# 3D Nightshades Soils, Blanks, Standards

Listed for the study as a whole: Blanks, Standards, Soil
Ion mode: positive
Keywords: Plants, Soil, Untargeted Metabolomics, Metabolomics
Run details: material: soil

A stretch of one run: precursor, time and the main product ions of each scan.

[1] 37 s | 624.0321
Peak;m/z;Abund
1;331.9541;3
2;393.9703;4
3;413.9760;3
4;415.9703;3
5;455.9848;3
6;475.9939;4
7;477.9875;6
8;540.0049;16
9;558.0150;6
10;622.0285;100

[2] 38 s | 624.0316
Peak;m/z;Abund
1;289.9429;2
2;331.9546;2
3;393.9701;5
4;413.9753;3
5;415.9717;4
6;455.9877;5
7;475.9910;4
8;477.9870;7
9;540.0042;17
10;558.0146;5
11;622.0288;100

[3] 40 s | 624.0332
Peak;m/z;Abund
1;393.9693;3
2;415.9705;3
3;455.9872;3
4;475.9909;4
5;477.9872;3
6;540.0048;16
7;558.0136;5
8;622.0287;100
9;624.0344;3

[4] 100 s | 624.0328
Peak;m/z;Abund
1;331.9520;2
2;393.9681;5
3;413.9780;3
4;415.9707;3
5;455.9856;4
6;475.9910;4
7;477.9875;7
8;540.0052;16
9;541.0063;3
10;558.0176;5
11;622.0288;100
12;624.0321;2

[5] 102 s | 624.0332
Peak;m/z;Abund
1;331.9529;3
2;393.9693;5
3;413.9762;3
4;415.9728;4
5;455.9860;4
6;475.9928;5
7;477.9870;9
8;540.0034;16
9;541.0107;2
10;558.0161;6
11;622.0287;100
12;624.0309;3

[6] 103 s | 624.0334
Peak;m/z;Abund
1;351.9586;2
2;393.9682;4
3;413.9767;3
4;415.9698;2
5;455.9868;3
6;475.9918;5
7;477.9869;7
8;540.0048;18
9;541.0067;2
10;558.0152;6
11;622.0289;100
12;624.0319;2

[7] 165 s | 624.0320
Peak;m/z;Abund
1;331.9525;2
2;393.9686;4
3;413.9752;2
4;415.9696;3
5;455.9857;3
6;475.9922;3
7;477.9884;6
8;540.0040;13
9;558.0154;5
10;622.0286;100
11;624.0344;4

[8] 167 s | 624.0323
Peak;m/z;Abund
1;331.9527;2
2;393.9692;3
3;413.9738;2
4;455.9869;2
5;475.9922;3
6;477.9897;5
7;540.0037;13
8;541.0092;3
9;558.0144;5
10;622.0289;100
11;624.0333;3

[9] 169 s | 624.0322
Peak;m/z;Abund
1;351.9584;3
2;393.9683;4
3;413.9763;2
4;455.9868;3
5;475.9923;3
6;477.9872;6
7;540.0043;15
8;558.0156;5
9;622.0297;100
10;624.0290;3

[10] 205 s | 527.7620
Peak;m/z;Abund
1;95.0511;4
2;253.1937;5
3;414.3347;11
4;415.3363;5
5;446.7325;3
6;456.1989;5
7;456.6974;6
8;461.7409;3
9;518.7569;10
10;519.2545;9
11;519.7543;4
12;527.7619;100

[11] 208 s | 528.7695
Peak;m/z;Abund
1;97.0310;1
2;115.0397;1
3;121.1014;1
4;126.1284;1
5;133.0509;1
6;145.0501;3
7;161.1310;4
8;163.0601;2
9;241.0702;1
10;255.2097;2
11;329.0795;1
12;416.3493;6
13;417.3570;3
14;435.2748;1
15;438.7290;1
16;447.7437;1
17;453.7482;1
18;457.2047;12
19;457.7042;4
20;458.2052;2
21;462.7479;2
22;463.2435;1
23;479.1368;2
24;519.7645;8
25;520.2623;6
26;520.7634;3
27;521.2700;1
28;528.7711;100

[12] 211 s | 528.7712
Peak;m/z;Abund
1;127.0392;1
2;145.0504;2
3;161.1318;4
4;163.0599;2
5;255.2094;4
6;416.3515;7
7;417.3527;4
8;447.7430;1
9;448.2484;2
10;457.2035;11
11;457.7078;4
12;458.2047;2
13;462.7535;3
14;463.2491;2
15;479.1348;2
16;519.7651;8
17;520.2675;5
18;520.7661;2
19;521.2697;2
20;528.7706;100

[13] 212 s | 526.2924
Peak;m/z;Abund
1;161.1317;37
2;163.0560;30
3;255.2068;30
4;416.3546;78
5;457.2054;100
6;457.7116;44
7;519.7662;34
8;520.2660;64

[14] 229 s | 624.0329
Peak;m/z;Abund
1;331.9508;3
2;393.9693;4
3;413.9737;2
4;415.9695;3
5;455.9867;4
6;475.9931;4
7;477.9889;6
8;540.0066;12
9;541.0060;2
10;558.0161;4
11;622.0290;100
12;624.0320;3

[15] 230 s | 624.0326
Peak;m/z;Abund
1;331.9523;3
2;393.9690;3
3;413.9754;3
4;455.9874;2
5;475.9921;3
6;477.9886;6
7;540.0038;15
8;541.0075;2
9;558.0157;6
10;622.0289;100
11;624.0288;3

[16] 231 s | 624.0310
Peak;m/z;Abund
1;331.9514;2
2;393.9679;3
3;413.9763;2
4;415.9707;2
5;455.9862;3
6;475.9930;4
7;477.9877;5
8;540.0049;14
9;541.0071;2
10;558.0141;6
11;622.0293;100
12;624.0346;2

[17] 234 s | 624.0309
Peak;m/z;Abund
1;393.9673;5
2;413.9733;2
3;415.9716;2
4;455.9863;2
5;475.9919;5
6;477.9877;6
7;540.0056;12
8;541.0060;2
9;558.0180;4
10;622.0286;100
11;624.0333;2

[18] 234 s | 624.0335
Peak;m/z;Abund
1;269.9376;2
2;331.9523;2
3;351.9594;3
4;393.9688;4
5;413.9742;5
6;415.9723;2
7;455.9845;4
8;475.9925;6
9;477.9888;6
10;540.0051;14
11;558.0151;6
12;622.0286;100
13;624.0312;4

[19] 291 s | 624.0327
Peak;m/z;Abund
1;289.9447;2
2;393.9693;3
3;455.9883;3
4;475.9922;4
5;477.9887;6
6;540.0049;11
7;541.0059;2
8;558.0131;6
9;622.0292;100

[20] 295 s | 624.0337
Peak;m/z;Abund
1;331.9515;2
2;393.9675;4
3;415.9691;3
4;455.9875;3
5;475.9917;4
6;477.9897;6
7;540.0048;14
8;558.0154;5
9;622.0295;100
10;624.0361;3

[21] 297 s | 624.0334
Peak;m/z;Abund
1;331.9535;3
2;393.9705;4
3;413.9741;2
4;415.9716;3
5;455.9852;3
6;475.9919;5
7;477.9853;6
8;540.0054;13
9;541.0073;3
10;558.0172;5
11;622.0294;100
12;624.0289;3

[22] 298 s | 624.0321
Peak;m/z;Abund
1;331.9525;2
2;351.9593;2
3;393.9694;3
4;413.9745;4
5;415.9706;3
6;455.9843;4
7;475.9922;5
8;477.9888;6
9;540.0041;16
10;541.0079;2
11;558.0170;5
12;622.0287;100
13;624.0331;3

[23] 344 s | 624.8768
Peak;m/z;Abund
1;351.9561;3
2;393.9694;4
3;413.9763;3
4;415.9686;3
5;455.9846;4
6;457.9821;2
7;475.9904;4
8;477.9902;7
9;540.0032;17
10;541.0101;3
11;558.0153;5
12;559.0234;2
13;622.0292;100
14;623.0311;25
15;624.8820;5

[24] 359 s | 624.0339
Peak;m/z;Abund
1;331.9532;2
2;351.9594;2
3;393.9683;4
4;413.9722;3
5;455.9860;4
6;475.9920;3
7;477.9873;8
8;540.0051;18
9;541.0125;2
10;558.0162;4
11;622.0297;100
12;624.0313;2

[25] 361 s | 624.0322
Peak;m/z;Abund
1;331.9524;3
2;393.9672;5
3;413.9760;3
4;415.9739;3
5;455.9868;4
6;475.9906;4
7;477.9879;7
8;540.0060;16
9;558.0128;4
10;622.0286;100
11;624.0327;2

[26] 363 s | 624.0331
Peak;m/z;Abund
1;291.9366;2
2;331.9525;2
3;393.9694;3
4;413.9783;2
5;415.9719;4
6;455.9867;4
7;475.9918;5
8;477.9888;6
9;540.0051;16
10;541.0112;3
11;558.0119;5
12;622.0294;100
13;624.0322;3

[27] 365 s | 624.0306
Peak;m/z;Abund
1;331.9527;2
2;393.9683;5
3;413.9744;2
4;455.9900;4
5;475.9927;4
6;477.9855;7
7;540.0046;13
8;558.0122;6
9;622.0289;100
10;624.0358;3

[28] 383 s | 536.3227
Peak;m/z;Abund
1;121.0664;9
2;133.0845;9
3;177.1112;8
4;477.2814;6
5;533.8144;6
6;536.3230;100

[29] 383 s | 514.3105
Peak;m/z;Abund
1;133.0878;8
2;144.0775;7
3;165.0895;8
4;188.1034;7
5;433.2561;7
6;511.3058;6
7;514.3089;100

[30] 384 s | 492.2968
Peak;m/z;Abund
1;133.0859;5
2;165.0913;4
3;166.0909;7
4;177.1118;5
5;188.1005;4
6;191.1425;5
7;457.2531;5
8;489.2896;8
9;489.7834;4
10;492.2945;100

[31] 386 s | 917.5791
Peak;m/z;Abund
1;917.5792;100

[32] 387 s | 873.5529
Peak;m/z;Abund
1;199.0910;2
2;331.1747;2
3;873.5538;100

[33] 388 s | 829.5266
Peak;m/z;Abund
1;133.0888;2
2;287.1460;2
3;305.2407;2
4;829.5262;100

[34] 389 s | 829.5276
Peak;m/z;Abund
1;133.0863;2
2;287.1451;2
3;306.2502;2
4;375.2038;2
5;463.2489;2
6;829.5280;100

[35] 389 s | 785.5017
Peak;m/z;Abund
1;184.0718;4
2;243.1210;2
3;785.4995;100

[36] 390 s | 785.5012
Peak;m/z;Abund
1;184.0714;2
2;184.1083;2
3;331.1718;1
4;347.1648;1
5;523.2748;1
6;785.5005;100

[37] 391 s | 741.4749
Peak;m/z;Abund
1;215.0879;1
2;243.1190;3
3;271.1507;2
4;741.4755;100

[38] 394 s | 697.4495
Peak;m/z;Abund
1;697.4493;100

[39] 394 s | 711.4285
Peak;m/z;Abund
1;653.4209;4
2;654.4280;3
3;711.4283;100

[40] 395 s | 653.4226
Peak;m/z;Abund
1;287.1484;2
2;653.4228;100

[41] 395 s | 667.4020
Peak;m/z;Abund
1;609.3972;5
2;610.3972;3
3;664.4766;2
4;667.4031;100

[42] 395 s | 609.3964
Peak;m/z;Abund
1;609.3967;100

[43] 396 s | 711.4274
Peak;m/z;Abund
1;597.4871;5
2;603.5348;5
3;653.4259;6
4;711.4279;100

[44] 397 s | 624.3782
Peak;m/z;Abund
1;331.9541;3
2;333.9484;2
3;393.9697;5
4;415.9706;3
5;455.9877;3
6;457.9803;3
7;475.9914;3
8;477.9903;8
9;540.0049;16
10;541.0101;4
11;558.0153;6
12;565.3674;3
13;622.0292;100
14;624.3793;21

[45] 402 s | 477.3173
Peak;m/z;Abund
1;389.2690;5
2;407.2373;7
3;477.3192;100

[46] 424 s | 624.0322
Peak;m/z;Abund
1;289.9420;3
2;331.9552;5
3;351.9572;3
4;393.9702;6
5;413.9711;3
6;415.9751;4
7;455.9878;4
8;475.9930;6
9;477.9849;7
10;540.0043;18
11;541.0090;2
12;558.0136;4
13;622.0287;100
14;624.0330;3

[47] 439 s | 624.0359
Peak;m/z;Abund
1;393.9727;4
2;415.9693;3
3;455.9851;4
4;475.9942;3
5;477.9881;5
6;540.0057;12
7;541.0059;3
8;558.0155;5
9;622.0291;100

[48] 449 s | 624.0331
Peak;m/z;Abund
1;331.9538;4
2;351.9584;3
3;393.9687;4
4;413.9781;3
5;415.9686;3
6;455.9824;4
7;457.9803;3
8;475.9923;7
9;477.9887;7
10;540.0040;20
11;541.0055;3
12;558.0129;3
13;622.0292;100
14;624.0328;3

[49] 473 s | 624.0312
Peak;m/z;Abund
1;331.9511;3
2;393.9686;5
3;413.9759;2
4;415.9725;3
5;455.9837;4
6;457.9825;2
7;475.9957;6
8;477.9870;7
9;540.0059;17
10;541.0087;3
11;558.0184;6
12;622.0290;100

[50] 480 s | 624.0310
Peak;m/z;Abund
1;289.9434;2
2;331.9514;3
3;393.9694;4
4;413.9780;6
5;415.9708;3
6;455.9866;6
7;457.9867;2
8;475.9918;4
9;477.9903;4
10;540.0051;17
11;541.0076;3
12;558.0137;6
13;622.0289;100
14;624.0354;2

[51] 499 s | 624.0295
Peak;m/z;Abund
1;331.9531;3
2;393.9719;3
3;413.9774;3
4;415.9692;3
5;455.9867;3
6;475.9932;2
7;477.9875;5
8;540.0045;15
9;558.0161;4
10;622.0281;100

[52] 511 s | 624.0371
Peak;m/z;Abund
1;351.9606;4
2;393.9689;5
3;413.9771;4
4;455.9849;5
5;475.9903;5
6;477.9890;6
7;540.0045;20
8;541.0066;3
9;558.0143;6
10;622.0286;100
11;624.0371;3

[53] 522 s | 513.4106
Peak;m/z;Abund
1;513.4116;100
